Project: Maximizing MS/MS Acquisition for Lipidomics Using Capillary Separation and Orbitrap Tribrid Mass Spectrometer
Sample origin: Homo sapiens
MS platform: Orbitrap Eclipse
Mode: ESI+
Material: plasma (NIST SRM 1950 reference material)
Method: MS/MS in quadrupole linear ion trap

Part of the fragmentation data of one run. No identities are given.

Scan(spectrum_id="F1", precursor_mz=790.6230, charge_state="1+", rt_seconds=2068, peak_mz=np.array([86.0990,184.0600,185.0840,186.0220,731.4740]), intensity=np.array([52,999,233,131,47]))

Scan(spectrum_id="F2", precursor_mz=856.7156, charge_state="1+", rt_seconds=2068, peak_mz=np.array([86.0660,146.9110,184.1071,184.9921,673.5370,797.5020]), intensity=np.array([60,22,999,25,138,47]))

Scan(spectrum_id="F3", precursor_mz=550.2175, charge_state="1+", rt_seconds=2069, peak_mz=np.array([222.0870,239.1371,240.0380,356.6620,356.9831,384.7850,426.8020,468.8620,497.3760,510.9340]), intensity=np.array([83,94,106,156,119,999,802,410,91,179]))

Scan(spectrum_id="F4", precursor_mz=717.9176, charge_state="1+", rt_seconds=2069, peak_mz=np.array([184.0940,386.9160,401.7790,428.9240,470.9380,512.9141,523.8290,544.8860,580.8620,607.9761]), intensity=np.array([797,468,264,592,954,999,436,292,319,448]))

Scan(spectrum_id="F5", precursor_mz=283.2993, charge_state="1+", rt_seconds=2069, peak_mz=np.array([54.9151,88.1021,142.0511]), intensity=np.array([110,400,999]))

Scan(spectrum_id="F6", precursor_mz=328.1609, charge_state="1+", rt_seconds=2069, peak_mz=np.array([57.0100,73.0371,98.9921,110.9820,152.9320,221.0110,224.9921,234.0850,238.8890,239.2251]), intensity=np.array([118,112,290,90,84,999,278,91,982,629]))

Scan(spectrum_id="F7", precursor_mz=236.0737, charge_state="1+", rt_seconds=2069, peak_mz=np.array([55.9750,56.9711,57.9471,95.0551,104.0851,105.0800,140.9771,179.0320,180.0571,218.9341]), intensity=np.array([159,374,142,382,160,113,551,180,274,999]))

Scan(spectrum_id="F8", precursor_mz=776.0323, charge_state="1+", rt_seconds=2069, peak_mz=np.array([429.9950,484.8000,486.8300,512.8550,513.6771,528.8310,545.7750,581.9330,595.0970,719.2370]), intensity=np.array([830,496,605,828,999,639,570,661,593,441]))

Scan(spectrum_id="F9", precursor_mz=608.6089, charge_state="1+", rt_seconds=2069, peak_mz=np.array([71.0650,83.0831,85.0321,95.0950,97.0631,109.0740,313.3860,495.2290,496.3411,552.3151]), intensity=np.array([437,216,284,304,273,263,999,298,817,316]))

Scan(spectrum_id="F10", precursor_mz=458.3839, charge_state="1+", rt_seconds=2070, peak_mz=np.array([70.9240,88.0800,109.0750,127.1490,181.1340,199.0950,203.1261,308.3410,387.1740,402.3331]), intensity=np.array([96,133,137,999,152,201,221,420,137,92]))

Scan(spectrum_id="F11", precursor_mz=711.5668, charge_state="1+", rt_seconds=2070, peak_mz=np.array([81.1050,324.9510,343.2570,346.3150,381.1400,437.9030,506.9430,570.6410,599.3820,652.4020]), intensity=np.array([52,66,46,40,43,37,55,999,102,53]))

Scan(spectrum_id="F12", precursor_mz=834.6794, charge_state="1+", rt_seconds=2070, peak_mz=np.array([86.0701,146.9970,184.0520,629.6160,650.6810,651.5701,775.6410]), intensity=np.array([84,57,999,28,30,222,127]))

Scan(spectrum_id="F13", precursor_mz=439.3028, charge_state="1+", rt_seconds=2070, peak_mz=np.array([57.0080,95.0870,102.0821,250.9431,327.1650,379.0280,379.3411,383.1560,383.7601]), intensity=np.array([91,23,25,21,859,38,85,999,48]))

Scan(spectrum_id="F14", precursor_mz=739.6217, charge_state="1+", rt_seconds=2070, peak_mz=np.array([86.0670,125.0050,184.0780,185.0980,627.3990,683.6210]), intensity=np.array([27,20,999,137,39,20]))

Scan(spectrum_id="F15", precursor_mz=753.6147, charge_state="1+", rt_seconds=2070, peak_mz=np.array([86.1170,184.0710,185.0600,185.9960,570.5430]), intensity=np.array([29,999,266,110,91]))

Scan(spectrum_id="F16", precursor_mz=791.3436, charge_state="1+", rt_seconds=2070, peak_mz=np.array([146.9830,184.0780,185.1410,264.2350,314.3860,315.3360,733.5790,775.1980]), intensity=np.array([32,999,23,45,161,264,74,61]))

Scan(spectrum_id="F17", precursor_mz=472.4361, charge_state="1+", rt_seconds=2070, peak_mz=np.array([74.0930,102.0860,148.9371,231.0911,355.2020,357.0310,374.8931,400.9470,444.0081,445.7680]), intensity=np.array([549,999,306,951,423,693,305,303,345,382]))

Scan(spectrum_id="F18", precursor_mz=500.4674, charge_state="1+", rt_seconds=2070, peak_mz=np.array([55.9130,74.0520,111.1020,117.1090,123.1240,203.0901,323.2991,388.7420,399.9691,444.2081]), intensity=np.array([33,999,21,45,24,196,26,31,21,50]))

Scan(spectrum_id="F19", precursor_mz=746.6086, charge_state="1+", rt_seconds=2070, peak_mz=np.array([86.0610,147.0400,184.0811,185.0900,286.2440,287.1711,601.2940,601.6390,606.8550,623.4960]), intensity=np.array([32,24,999,205,50,92,23,36,32,163]))

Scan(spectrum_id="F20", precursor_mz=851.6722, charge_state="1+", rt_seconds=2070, peak_mz=np.array([84.0450,146.9130,163.0121,183.9821,184.9801,260.9911,600.5901,668.7000,792.5931,792.9791]), intensity=np.array([28,46,27,999,96,27,33,334,163,29]))

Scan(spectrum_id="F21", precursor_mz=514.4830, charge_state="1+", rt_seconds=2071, peak_mz=np.array([88.0981,99.9960,356.4260,356.9460,384.9810,399.2820,399.7410,426.6840,440.7760,458.3031]), intensity=np.array([999,130,212,202,287,102,115,161,92,123]))

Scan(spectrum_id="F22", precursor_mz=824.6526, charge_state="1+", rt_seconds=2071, peak_mz=np.array([86.0821,184.0500,185.1020,305.9810,642.5430,642.8680,766.6021]), intensity=np.array([32,999,143,49,77,22,82]))

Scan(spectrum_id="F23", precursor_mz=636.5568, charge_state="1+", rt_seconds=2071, peak_mz=np.array([250.2350,252.2830,264.2050,268.2701,269.3070,282.2520,337.2990,339.2640,601.6390,618.6930]), intensity=np.array([123,94,999,78,66,161,141,168,157,226]))

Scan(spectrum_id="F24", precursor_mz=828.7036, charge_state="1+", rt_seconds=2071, peak_mz=np.array([70.9641,124.9481,147.0330,184.0500,184.8980,185.1990,623.6460,645.5320,648.5850,769.5360]), intensity=np.array([26,31,121,999,71,30,42,591,29,172]))

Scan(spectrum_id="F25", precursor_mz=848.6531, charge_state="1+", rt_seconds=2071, peak_mz=np.array([86.0680,149.0190,184.1190,185.2240,220.9410,225.0360,238.8580,239.2000,299.2831,665.6061]), intensity=np.array([101,92,999,76,135,168,162,82,82,79]))

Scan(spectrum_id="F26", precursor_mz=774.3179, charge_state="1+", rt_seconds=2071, peak_mz=np.array([426.8270,441.7600,468.8590,483.8581,510.9530,514.8720,542.9210,578.9330,606.0380,716.0430]), intensity=np.array([688,293,707,397,999,569,701,519,516,633]))

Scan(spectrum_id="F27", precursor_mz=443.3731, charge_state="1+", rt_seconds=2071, peak_mz=np.array([91.0600,98.9360,149.0181,167.0260,203.0750,221.0871,239.0211,298.9790,355.0431,425.3100]), intensity=np.array([136,93,262,186,86,635,999,225,159,55]))

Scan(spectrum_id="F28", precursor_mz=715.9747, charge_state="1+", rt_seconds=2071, peak_mz=np.array([356.6880,384.7461,426.8150,468.9000,483.9260,510.9720,514.8540,542.8940,578.9700,605.9841]), intensity=np.array([376,806,785,732,370,999,468,361,666,484]))

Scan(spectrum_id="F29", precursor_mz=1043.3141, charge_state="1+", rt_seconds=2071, peak_mz=np.array([356.6600,384.8530,426.9380,468.8950,510.9891,525.9400,551.9590,552.9440,584.9120,626.6950]), intensity=np.array([600,798,665,350,396,540,832,999,601,264]))

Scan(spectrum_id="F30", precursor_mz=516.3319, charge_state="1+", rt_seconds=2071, peak_mz=np.array([85.0941,88.0770,102.0790,119.0960,133.1761,134.9960,312.0771,327.1941,355.1350,498.2940]), intensity=np.array([74,77,999,197,65,66,70,126,244,100]))

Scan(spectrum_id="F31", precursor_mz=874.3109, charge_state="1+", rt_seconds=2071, peak_mz=np.array([86.1200,104.0821,184.0811,185.0361,186.0521,306.1301,314.2491,376.3310,502.5571,747.8700]), intensity=np.array([73,50,999,209,132,63,850,46,75,50]))

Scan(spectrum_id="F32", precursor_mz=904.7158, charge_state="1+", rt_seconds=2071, peak_mz=np.array([86.0521,95.1211,184.0280,305.8820,341.3250,552.4011,569.0790,605.5420,627.6250,721.5010]), intensity=np.array([116,76,999,137,144,58,51,82,399,82]))

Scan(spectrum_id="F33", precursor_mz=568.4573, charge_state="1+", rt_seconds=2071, peak_mz=np.array([84.0870,183.9810,311.2630,328.2790,368.3401,384.9180,427.3911,515.5540,533.3531,550.7081]), intensity=np.array([53,59,90,58,999,67,60,60,59,68]))

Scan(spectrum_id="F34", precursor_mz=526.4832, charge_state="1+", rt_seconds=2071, peak_mz=np.array([89.0830,100.1281,102.1240,104.1340,133.0600,184.0171,327.3300,400.6560,456.2910,473.4510]), intensity=np.array([248,999,193,151,304,187,218,207,145,161]))

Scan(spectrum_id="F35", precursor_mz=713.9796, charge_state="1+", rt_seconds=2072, peak_mz=np.array([355.0390,397.7301,424.8480,439.9000,466.9150,481.6970,508.8270,512.7830,576.9840,604.0220]), intensity=np.array([274,355,934,501,869,346,999,484,909,319]))

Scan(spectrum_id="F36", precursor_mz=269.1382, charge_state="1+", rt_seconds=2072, peak_mz=np.array([54.9690,56.9251,69.0461,70.9971,88.1010,99.0620,100.0630,200.0910,209.9090,228.0870]), intensity=np.array([341,673,134,290,204,999,515,156,152,205]))

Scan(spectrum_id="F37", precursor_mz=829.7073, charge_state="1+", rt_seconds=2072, peak_mz=np.array([86.1120,184.1220,185.1660,284.0650,285.0150,301.2040,565.4490,566.4710,648.5110,772.4521]), intensity=np.array([73,999,98,37,38,35,39,35,179,88]))

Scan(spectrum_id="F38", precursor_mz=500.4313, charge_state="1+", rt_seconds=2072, peak_mz=np.array([55.9501,58.9820,70.9461,74.0581,86.1080,102.0940,185.0851,203.1391,444.2421,447.2320]), intensity=np.array([39,63,28,999,25,48,44,135,41,36]))

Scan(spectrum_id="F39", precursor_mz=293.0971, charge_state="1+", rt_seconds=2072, peak_mz=np.array([56.9670,71.0400,81.0330,101.0400,122.9481,149.0070,197.0360,209.0150,232.9671,237.1291]), intensity=np.array([81,61,62,598,999,220,117,68,65,66]))

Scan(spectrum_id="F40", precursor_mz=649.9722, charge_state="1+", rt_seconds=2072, peak_mz=np.array([262.2200,263.2630,264.2030,480.8681,507.8401,508.2811,511.8031,522.9810,550.0210,581.9780]), intensity=np.array([325,392,816,522,710,461,323,574,999,289]))

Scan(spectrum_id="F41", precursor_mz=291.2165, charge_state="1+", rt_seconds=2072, peak_mz=np.array([56.9230,95.1040,97.1070,105.0291,120.9840,123.0201,134.9570,197.1010,212.9361,273.1750]), intensity=np.array([494,233,226,228,999,297,198,208,206,238]))

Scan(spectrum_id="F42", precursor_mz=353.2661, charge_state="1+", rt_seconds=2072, peak_mz=np.array([56.9481,69.0620,81.0501,83.0311,99.1281,99.9661,293.1790,297.1931,335.0950,353.2631]), intensity=np.array([123,114,85,118,366,101,76,75,141,999]))

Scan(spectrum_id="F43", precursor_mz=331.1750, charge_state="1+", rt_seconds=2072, peak_mz=np.array([81.0500,98.9140,108.0340,123.1240,175.0171,177.0521,228.9861,257.2650,271.0700,313.0470]), intensity=np.array([130,999,122,103,88,116,452,80,289,77]))

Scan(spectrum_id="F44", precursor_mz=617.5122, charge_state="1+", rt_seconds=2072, peak_mz=np.array([357.7540,384.7490,385.8480,400.9150,427.7780,469.8440,511.8560,526.8781,554.0030,599.5690]), intensity=np.array([632,376,879,377,999,838,778,383,550,391]))

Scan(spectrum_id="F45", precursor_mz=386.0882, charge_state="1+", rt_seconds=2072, peak_mz=np.array([149.0541,219.0810,222.0591,225.0410,226.0100,227.9561,239.1320,240.1080,244.9991,357.7450]), intensity=np.array([168,238,228,566,549,172,194,261,249,999]))

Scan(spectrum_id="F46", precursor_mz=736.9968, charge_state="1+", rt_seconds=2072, peak_mz=np.array([384.8831,426.8370,468.7941,484.0011,511.1760,525.8810,538.1431,552.8670,584.9230,658.9540]), intensity=np.array([498,448,348,363,385,550,749,464,458,999]))

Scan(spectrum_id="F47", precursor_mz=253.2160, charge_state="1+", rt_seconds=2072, peak_mz=np.array([56.9901,69.0611,81.0310,95.0740,97.1201,98.9520,123.0330,141.0660,197.0740,228.9931]), intensity=np.array([717,359,290,412,293,757,440,503,999,324]))

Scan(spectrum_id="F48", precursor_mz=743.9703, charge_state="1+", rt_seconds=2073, peak_mz=np.array([184.0360,399.6761,427.6860,454.7600,469.7110,496.8340,511.8630,525.9030,538.9260,620.8920]), intensity=np.array([252,169,199,383,283,531,559,145,999,871]))

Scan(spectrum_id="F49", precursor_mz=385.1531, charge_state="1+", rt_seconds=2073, peak_mz=np.array([72.9931,148.9780,223.0730,225.0820,225.9620,226.9980,239.1050,241.0820,301.0190,358.6680]), intensity=np.array([395,400,452,522,432,999,395,436,404,462]))

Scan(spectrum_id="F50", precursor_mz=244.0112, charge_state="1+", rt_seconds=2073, peak_mz=np.array([55.0191,72.9620,82.9871,112.1170,129.8450,142.0110,159.9030,188.0690,198.1120,216.1050]), intensity=np.array([887,227,999,90,55,60,148,74,50,135]))

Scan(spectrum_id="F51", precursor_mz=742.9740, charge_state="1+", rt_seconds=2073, peak_mz=np.array([184.0970,411.7920,453.6601,468.7070,509.7420,510.7550,524.8880,537.5760,537.9930,619.8320]), intensity=np.array([999,275,482,297,216,473,186,224,859,787]))

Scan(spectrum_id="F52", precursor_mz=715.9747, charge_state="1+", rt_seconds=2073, peak_mz=np.array([384.7300,385.7970,427.8500,442.7830,469.8781,484.7550,511.9940,515.8370,579.9011,606.9901]), intensity=np.array([327,651,701,322,573,305,999,411,662,410]))

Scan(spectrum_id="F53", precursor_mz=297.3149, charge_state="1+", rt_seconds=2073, peak_mz=np.array([54.9040,56.9440,71.0911,72.9990,81.0210,91.0971,225.1690,226.1350,226.9921,281.0261]), intensity=np.array([462,202,169,210,291,178,344,222,999,172]))

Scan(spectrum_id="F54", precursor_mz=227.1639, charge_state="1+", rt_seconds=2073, peak_mz=np.array([54.9411,56.9360,69.0970,72.9970,83.0940,95.0530,100.0641,121.0931,209.1030]), intensity=np.array([999,25,22,191,444,27,60,29,38]))

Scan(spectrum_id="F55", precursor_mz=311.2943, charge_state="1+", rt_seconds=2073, peak_mz=np.array([56.9751,69.0021,71.0420,72.9800,91.0800,95.0780,221.0630,225.0181,227.1550,239.0571]), intensity=np.array([137,128,70,201,167,77,897,405,92,999]))

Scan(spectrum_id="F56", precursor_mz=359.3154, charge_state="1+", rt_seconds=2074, peak_mz=np.array([54.9560,56.9961,71.0571,73.0110,95.0970,98.9520,100.0230,269.1490,270.1600,341.2570]), intensity=np.array([60,77,86,56,84,999,376,54,146,86]))

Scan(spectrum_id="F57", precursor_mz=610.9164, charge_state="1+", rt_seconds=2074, peak_mz=np.array([221.0011,239.1830,285.9510,299.1790,300.1341,355.0120,355.9641,426.7710,468.8271,511.0510]), intensity=np.array([105,127,182,104,107,449,999,221,163,223]))

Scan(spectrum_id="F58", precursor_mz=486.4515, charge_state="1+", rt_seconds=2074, peak_mz=np.array([59.9540,102.0991,160.0651,359.1091,401.9570,402.9510,427.2131,430.3511,433.3000,450.0581]), intensity=np.array([999,156,89,117,92,69,125,146,110,112]))

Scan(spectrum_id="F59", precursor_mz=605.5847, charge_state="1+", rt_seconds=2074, peak_mz=np.array([71.0991,81.0890,83.1161,97.0720,109.0220,225.1340,265.3110,299.2000,346.3670,570.5710]), intensity=np.array([44,73,48,75,51,48,186,899,999,851]))

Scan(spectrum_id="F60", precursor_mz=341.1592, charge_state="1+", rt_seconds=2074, peak_mz=np.array([54.9080,56.9971,71.0790,73.0220,81.0281,83.0900,91.0711,95.1090,99.0380,324.8310]), intensity=np.array([191,612,404,934,175,148,999,233,962,189]))

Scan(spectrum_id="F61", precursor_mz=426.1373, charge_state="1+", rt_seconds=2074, peak_mz=np.array([95.0260,100.9950,142.0850,228.9841,271.0670,289.0280,349.0590,355.7520,370.1620,383.7820]), intensity=np.array([57,104,54,584,399,57,94,999,53,116]))

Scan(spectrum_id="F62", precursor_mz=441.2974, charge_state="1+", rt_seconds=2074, peak_mz=np.array([83.0600,99.0511,159.0361,315.2190,329.1070,351.9660,352.3040,381.2820,385.1020,441.2940]), intensity=np.array([53,741,121,99,55,143,98,104,68,999]))

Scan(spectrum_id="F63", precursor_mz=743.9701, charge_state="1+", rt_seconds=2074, peak_mz=np.array([184.1201,286.2140,414.7671,428.8481,456.7390,471.8520,498.9220,513.8880,540.8441,622.9570]), intensity=np.array([463,999,45,32,48,76,81,85,103,137]))

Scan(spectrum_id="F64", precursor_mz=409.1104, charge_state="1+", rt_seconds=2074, peak_mz=np.array([71.0740,81.1030,95.1120,111.1320,120.9841,123.0861,228.9251,271.0700,349.1981,373.2021]), intensity=np.array([65,66,110,54,73,107,984,999,62,60]))

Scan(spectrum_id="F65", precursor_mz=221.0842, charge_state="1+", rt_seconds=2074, peak_mz=np.array([56.9700,72.9921,74.9740,91.0420,93.0560,139.0430,149.0121,167.2080,177.0620,209.0180]), intensity=np.array([69,216,77,176,121,47,999,47,75,101]))

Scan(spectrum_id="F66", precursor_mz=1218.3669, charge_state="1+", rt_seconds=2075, peak_mz=np.array([90.9620,285.0510,299.0161,303.1050,355.0470,355.9620,356.9171,359.0461,359.8740,360.9210]), intensity=np.array([219,304,293,296,999,384,307,743,308,207]))

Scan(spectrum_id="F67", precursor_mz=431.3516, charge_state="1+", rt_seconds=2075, peak_mz=np.array([57.0760,70.9780,72.9190,91.1261,167.0011,207.0840,342.9341,345.0780,360.7890,361.1720]), intensity=np.array([172,167,433,246,999,217,177,214,458,211]))

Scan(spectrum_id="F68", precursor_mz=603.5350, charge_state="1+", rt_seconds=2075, peak_mz=np.array([66.9620,70.9601,81.0980,83.0680,95.0520,97.0690,109.0340,121.0451,123.0561,265.1110]), intensity=np.array([403,493,941,524,999,390,723,346,315,478]))

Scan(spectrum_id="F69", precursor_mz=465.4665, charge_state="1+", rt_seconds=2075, peak_mz=np.array([56.9981,69.0070,70.9840,81.0350,95.1121,111.0551,123.1561,135.0520,219.1501,362.1320]), intensity=np.array([852,695,724,816,716,849,780,745,999,778]))

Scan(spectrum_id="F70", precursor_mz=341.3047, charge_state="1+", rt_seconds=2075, peak_mz=np.array([56.9511,71.0880,72.9960,74.0121,83.1181,85.0230,90.9601,99.0491,99.9911,111.0590]), intensity=np.array([778,385,628,271,229,294,512,999,317,271]))

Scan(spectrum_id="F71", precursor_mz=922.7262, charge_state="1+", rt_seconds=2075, peak_mz=np.array([147.0421,184.0220,185.0451,185.9741,306.0540,651.3801,675.8900,701.7950,840.5491,892.3560]), intensity=np.array([59,999,138,66,27,40,40,32,24,34]))

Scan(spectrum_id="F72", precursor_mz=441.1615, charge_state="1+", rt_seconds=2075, peak_mz=np.array([71.0920,95.0630,99.0601,159.0880,315.2310,352.1551,354.8460,356.6570,370.8181,381.3690]), intensity=np.array([73,58,999,122,113,312,56,204,54,155]))

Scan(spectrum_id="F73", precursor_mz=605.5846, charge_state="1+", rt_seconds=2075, peak_mz=np.array([95.0731,265.1970,273.1520,299.2780,300.2800,347.3040,526.3461,564.8921,571.5660,588.7490]), intensity=np.array([169,160,103,764,579,747,114,152,999,107]))

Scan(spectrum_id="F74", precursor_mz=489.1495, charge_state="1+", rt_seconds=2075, peak_mz=np.array([95.1030,105.0030,119.1050,122.9990,377.2160,393.0951,401.1010,411.0521,419.0490,471.3361]), intensity=np.array([159,767,349,825,349,271,226,999,474,178]))

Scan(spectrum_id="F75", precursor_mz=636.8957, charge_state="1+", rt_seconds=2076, peak_mz=np.array([250.2140,264.2851,265.2530,357.6700,429.6900,443.8420,485.8620,513.9060,528.7701,619.5931]), intensity=np.array([238,999,833,215,283,254,191,248,220,345]))

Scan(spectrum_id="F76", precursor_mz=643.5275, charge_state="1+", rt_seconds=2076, peak_mz=np.array([80.9900,109.1150,267.3170,313.3180,314.1941,341.2710,342.3380,361.3591,370.1971,608.6370]), intensity=np.array([51,61,51,67,49,779,944,58,61,999]))

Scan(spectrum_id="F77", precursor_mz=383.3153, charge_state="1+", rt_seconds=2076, peak_mz=np.array([57.0060,71.0510,95.0340,109.0981,111.0880,197.1250,213.1460,327.1060,355.6610,365.1560]), intensity=np.array([165,80,70,68,55,177,60,999,78,89]))

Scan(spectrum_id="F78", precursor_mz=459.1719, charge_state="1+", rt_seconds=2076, peak_mz=np.array([149.0550,159.0081,166.9610,222.0211,224.8600,226.0640,239.0990,240.0111,300.0180,383.4001]), intensity=np.array([867,758,578,517,410,750,879,507,621,999]))

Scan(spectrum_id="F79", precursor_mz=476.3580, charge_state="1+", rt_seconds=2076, peak_mz=np.array([148.9630,167.0201,221.0950,224.9800,239.0970,281.0560,295.1570,299.0750,369.0630,381.2990]), intensity=np.array([549,466,713,915,999,199,740,886,786,152]))

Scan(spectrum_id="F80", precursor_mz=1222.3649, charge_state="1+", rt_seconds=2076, peak_mz=np.array([86.0180,298.9590,299.9420,342.9021,355.1121,356.0331,356.7420,359.0031,430.8061,519.3830]), intensity=np.array([171,480,195,172,999,375,178,475,293,205]))

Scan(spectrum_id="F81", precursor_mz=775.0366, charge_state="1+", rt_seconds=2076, peak_mz=np.array([184.0900,314.3800,315.3541,425.8810,467.8930,509.9001,513.7720,541.9750,577.9720,715.0060]), intensity=np.array([205,711,999,195,205,387,198,252,285,294]))

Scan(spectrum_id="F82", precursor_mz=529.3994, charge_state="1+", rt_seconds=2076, peak_mz=np.array([86.0040,102.1161,103.0820,104.0861,183.9921,511.5240,529.4070]), intensity=np.array([56,106,33,638,999,202,614]))

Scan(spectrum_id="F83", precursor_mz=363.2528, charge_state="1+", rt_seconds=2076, peak_mz=np.array([56.9351,95.0590,123.0591,149.0020,184.0830,195.0820,202.0211,250.9980,307.0880,345.3221]), intensity=np.array([425,60,76,999,69,56,58,170,57,47]))

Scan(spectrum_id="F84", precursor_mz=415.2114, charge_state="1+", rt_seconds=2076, peak_mz=np.array([73.0550,74.0651,91.0280,110.8910,119.0020,120.1080,129.0990,255.2681,345.0310,345.8770]), intensity=np.array([51,62,31,43,999,597,47,31,56,117]))

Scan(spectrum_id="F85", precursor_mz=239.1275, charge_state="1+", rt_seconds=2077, peak_mz=np.array([56.9941,72.9560,81.0790,89.0640,91.0950,95.0530,105.0171,109.0590,123.1050,221.1340]), intensity=np.array([423,427,177,242,574,231,427,153,270,999]))

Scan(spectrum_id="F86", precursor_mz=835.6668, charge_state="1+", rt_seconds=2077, peak_mz=np.array([86.0810,146.8980,184.0800,185.0090,614.5911,632.5100,653.6130,654.2881,654.6940,778.7070]), intensity=np.array([122,54,999,127,21,21,22,26,881,687]))

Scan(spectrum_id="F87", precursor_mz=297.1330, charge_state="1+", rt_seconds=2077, peak_mz=np.array([54.9660,56.9860,68.9570,72.9790,90.9950,225.0920,226.0110,227.0580,228.9790,282.9620]), intensity=np.array([205,199,146,253,300,404,157,999,189,131]))

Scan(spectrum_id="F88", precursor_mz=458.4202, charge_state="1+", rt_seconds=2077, peak_mz=np.array([73.9981,127.0581,152.9830,181.0630,185.2120,199.0731,203.0900,308.2600,356.7420,402.2131]), intensity=np.array([173,999,193,310,174,224,608,684,159,143]))

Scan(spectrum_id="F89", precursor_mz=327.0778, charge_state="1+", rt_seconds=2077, peak_mz=np.array([56.9440,73.0570,83.0460,90.8980,98.9740,221.0020,225.0950,227.2200,234.0981,239.0810]), intensity=np.array([85,105,70,105,280,958,395,61,78,999]))

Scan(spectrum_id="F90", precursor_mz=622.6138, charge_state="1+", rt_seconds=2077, peak_mz=np.array([236.1520,264.2271,282.2201,414.7390,429.6570,456.8450,513.8560,540.8931,604.5720,622.6220]), intensity=np.array([132,999,168,167,132,148,185,190,148,680]))

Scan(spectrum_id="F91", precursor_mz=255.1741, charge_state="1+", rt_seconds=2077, peak_mz=np.array([57.0041,68.9550,80.9631,83.0391,85.0461,95.0870,97.0611,109.1320,195.1080,199.0340]), intensity=np.array([981,473,310,527,295,462,390,316,384,999]))

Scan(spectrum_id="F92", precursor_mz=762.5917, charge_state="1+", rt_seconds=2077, peak_mz=np.array([86.0940,184.1021,185.0621,186.0500]), intensity=np.array([31,999,229,102]))

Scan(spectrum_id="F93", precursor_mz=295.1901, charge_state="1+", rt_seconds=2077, peak_mz=np.array([57.0181,73.0771,91.0281,221.0700,225.0611,227.0560,228.9921,249.1640,277.2640]), intensity=np.array([92,218,225,36,999,153,25,26,31]))

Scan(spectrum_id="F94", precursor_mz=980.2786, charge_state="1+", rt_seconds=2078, peak_mz=np.array([167.0690,220.9330,224.9991,239.1390,298.9420,355.0981,358.6690,359.1451,414.8780,428.8870]), intensity=np.array([354,387,333,302,999,735,230,241,735,357]))

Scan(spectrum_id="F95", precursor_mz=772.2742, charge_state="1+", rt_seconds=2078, peak_mz=np.array([86.0930,146.9360,184.0210,314.2990,315.3040,509.8971,570.6251,592.6071,714.9340,716.5411]), intensity=np.array([95,319,341,687,999,176,200,480,103,315]))

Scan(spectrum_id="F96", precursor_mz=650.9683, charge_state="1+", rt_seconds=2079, peak_mz=np.array([266.3250,278.3290,382.7150,424.7610,466.7640,481.9200,508.9250,523.9050,551.0190,632.7620]), intensity=np.array([133,779,225,324,479,131,575,337,999,646]))

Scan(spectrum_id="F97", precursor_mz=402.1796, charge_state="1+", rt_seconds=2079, peak_mz=np.array([99.0280,221.0040,222.0110,225.0410,226.0791,239.0020,240.0660,295.1150,296.1150,300.0381]), intensity=np.array([551,383,499,849,999,544,654,310,968,441]))

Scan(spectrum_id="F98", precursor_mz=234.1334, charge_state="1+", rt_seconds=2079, peak_mz=np.array([56.9701,83.0190,101.0910,111.0860,129.1310,154.9491,173.0290,198.9620,216.9140,217.2780]), intensity=np.array([153,202,123,605,169,796,999,172,642,621]))

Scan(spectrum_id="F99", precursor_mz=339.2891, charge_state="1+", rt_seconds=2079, peak_mz=np.array([56.9501,68.9641,71.0831,81.0541,83.0171,95.1161,97.0611,111.0991,283.1090,304.2380]), intensity=np.array([999,913,502,498,772,534,926,619,515,454]))

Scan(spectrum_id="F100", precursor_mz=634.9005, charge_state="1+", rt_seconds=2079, peak_mz=np.array([266.3040,284.3411,356.8000,368.3951,384.7300,426.7740,468.8570,510.9620,552.9940,616.6481]), intensity=np.array([999,166,71,331,122,95,98,99,110,652]))
